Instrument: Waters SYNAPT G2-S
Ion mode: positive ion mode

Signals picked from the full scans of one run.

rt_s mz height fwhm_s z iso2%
216 126.972 1.4e3 212 - -
216 261.111 1.1e3 85 - -
216 187.076 3.3e2 41 - -
221 149.097 2.1e3 16 - -
221 221.117 2.0e3 21 - -
221 203.107 1.7e3 20 - -
221 153.055 1.5e3 20 - -
221 304.156 1.4e3 20 - -
221 401.140 1.1e3 28 - -
221 125.096 9.1e2 20 - -
221 209.928 5.4e2 135 - -
221 182.058 5.0e2 76 - -
221 291.132 4.6e2 32 - -
221 171.102 4.3e2 45 - -
225 279.121 1.4e3 45 - -
225 497.124 1.4e3 16 - -
225 305.101 9.8e2 28 - -
225 191.941 7.7e2 60 - -
225 221.154 4.7e2 96 - -
225 411.157 3.9e2 45 - -
229 189.091 2.2e3 23 - -
229 443.154 1.8e3 28 - -
229 423.128 1.2e3 28 - -
229 219.062 5.1e2 28 - -
229 159.080 4.5e2 64 - -
229 318.134 4.2e2 49 - -
229 374.159 3.3e2 36 - -
229 203.143 3.0e2 56 - -
233 445.110 1.2e3 28 - -
233 397.145 9.3e2 12 - -
233 253.106 3.2e2 48 - -
236 273.077 2.1e3 12 - -
236 169.086 7.4e2 32 - -
236 245.117 4.4e2 64 - -
236 453.170 4.4e2 71 - -
236 301.078 4.2e2 33 - -
236 196.913 3.9e2 73 - -
241 271.151 7.6e2 60 - -
241 147.081 4.9e2 25 - -
241 165.127 3.9e2 56 - -
